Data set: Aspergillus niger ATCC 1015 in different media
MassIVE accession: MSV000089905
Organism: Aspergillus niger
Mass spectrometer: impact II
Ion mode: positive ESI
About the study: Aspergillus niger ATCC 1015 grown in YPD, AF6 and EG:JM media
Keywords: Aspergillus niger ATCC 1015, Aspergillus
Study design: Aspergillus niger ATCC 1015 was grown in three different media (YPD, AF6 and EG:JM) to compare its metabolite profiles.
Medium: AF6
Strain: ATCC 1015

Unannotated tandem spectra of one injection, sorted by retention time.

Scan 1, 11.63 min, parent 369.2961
266.997	553
268.262	140
281.048	175
283.260	523
285.008	133
311.292	161
320.254	477
324.325	861
325.328	140
369.297	999

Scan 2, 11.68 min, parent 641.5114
155.101	331
170.113	234
220.127	300
245.223	556
263.234	746
279.229	222
280.261	692
283.260	397
311.292	271
318.238	999

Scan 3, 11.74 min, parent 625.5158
149.127	176
155.101	186
195.134	999
245.223	204
261.218	176
263.234	309
277.214	234
279.230	224
280.261	293
318.238	428

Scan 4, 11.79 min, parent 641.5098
155.101	220
170.112	220
220.127	285
245.223	391
263.234	656
279.229	230
280.261	631
283.261	510
311.292	316
318.238	999

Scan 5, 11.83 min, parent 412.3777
156.133	999
157.136	84
170.005	27
172.164	46
174.144	80
184.022	31
214.176	108
270.240	147
366.371	25
410.435	32

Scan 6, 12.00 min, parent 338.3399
135.111	596
149.127	321
206.111	683
219.206	355
220.128	999
240.229	422
278.244	314
280.262	541
295.272	434
336.249	468

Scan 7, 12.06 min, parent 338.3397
121.096	417
149.127	355
206.111	471
220.127	999
243.208	398
261.217	390
278.245	410
295.273	349
297.289	364
336.249	465

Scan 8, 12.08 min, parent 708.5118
495.267	377
496.270	100
551.330	963
552.333	365
553.337	67
607.393	999
608.396	396
609.399	91
663.455	432
664.459	218

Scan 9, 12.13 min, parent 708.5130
366.260	71
495.266	383
496.269	115
551.330	936
552.333	376
607.392	999
608.396	447
609.398	82
663.454	372
664.459	187

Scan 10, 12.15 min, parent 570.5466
283.261	999
284.264	180
284.292	62
285.267	21
311.293	944
312.296	208
313.299	24
341.304	24
433.246	21
570.547	156

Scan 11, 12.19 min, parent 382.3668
144.133	999
145.137	90
190.082	68
190.155	48
256.261	147
324.324	51
336.250	37
338.341	39
342.204	34
382.367	476

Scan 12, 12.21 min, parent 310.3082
121.096	589
125.090	332
135.111	765
139.106	279
149.127	603
163.143	322
179.138	252
247.203	756
268.297	999
270.276	239

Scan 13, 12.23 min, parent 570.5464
283.261	999
284.264	188
284.292	24
285.267	22
311.292	926
312.296	206
313.299	27
570.547	153

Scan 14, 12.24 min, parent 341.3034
121.096	347
135.112	415
149.127	258
155.102	244
161.128	267
163.143	279
240.229	252
280.263	263
283.261	465
284.293	999

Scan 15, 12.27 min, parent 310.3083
121.096	434
135.112	536
139.106	271
149.091	270
149.127	536
247.202	999
268.298	873
270.277	459
275.198	282
310.309	284

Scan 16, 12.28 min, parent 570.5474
283.261	999
284.264	184
284.292	30
311.292	897
312.296	195
313.299	23
570.547	152

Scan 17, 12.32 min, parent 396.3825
156.133	355
157.137	35
158.149	999
159.152	96
256.261	509
257.264	83
311.292	57
393.209	31
394.367	30
396.383	277

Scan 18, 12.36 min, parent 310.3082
121.096	354
135.111	346
149.090	265
163.106	231
247.202	999
256.260	222
268.297	403
270.276	301
275.199	250
310.308	260

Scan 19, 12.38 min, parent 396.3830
156.133	101
158.149	999
159.152	105
256.261	411
257.264	66
396.383	295

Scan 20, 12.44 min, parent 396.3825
156.133	56
158.149	999
159.152	96
256.261	339
257.264	57
396.383	288

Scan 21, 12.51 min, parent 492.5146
225.217	32
239.233	53
242.245	31
254.281	815
255.285	158
256.261	71
268.297	345
269.301	66
478.500	35
492.515	999

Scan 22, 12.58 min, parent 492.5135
239.233	59
242.281	30
254.281	850
255.285	168
256.261	90
268.297	336
269.301	65
478.499	27
489.340	25
492.515	999

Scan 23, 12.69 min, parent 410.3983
128.138	24
156.133	135
170.149	39
172.165	999
173.168	114
174.144	92
256.261	68
366.372	30
410.399	181

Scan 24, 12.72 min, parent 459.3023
235.048	370
236.052	40
291.112	999
292.116	176
347.176	963
348.179	214
349.182	24
457.278	34
457.314	34
457.350	278

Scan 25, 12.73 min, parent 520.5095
266.282	145
268.297	201
282.277	847
283.280	157
284.292	159
291.112	217
347.176	999
348.179	219
403.239	218
517.372	169

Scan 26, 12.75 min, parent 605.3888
147.086	999
155.102	223
245.224	252
263.234	321
279.229	270
280.261	333
283.261	423
311.293	441
354.335	236
603.408	296

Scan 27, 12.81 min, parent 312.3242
133.095	70
135.111	66
169.117	61
179.139	82
247.203	231
255.228	106
270.276	64
275.198	69
293.208	70
312.324	999

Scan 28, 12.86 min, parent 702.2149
177.107	145
223.060	295
281.049	321
291.230	128
341.017	280
355.069	999
356.070	345
357.067	211
371.101	168
429.089	157

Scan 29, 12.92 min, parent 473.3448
186.180	35
238.250	99
240.265	262
256.260	44
268.297	92
270.240	35
347.176	35
471.330	87
471.366	46
473.345	999

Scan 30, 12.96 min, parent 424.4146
133.080	70
170.006	40
184.022	64
184.165	90
186.181	999
187.185	119
195.119	55
256.261	217
341.265	48
424.415	101
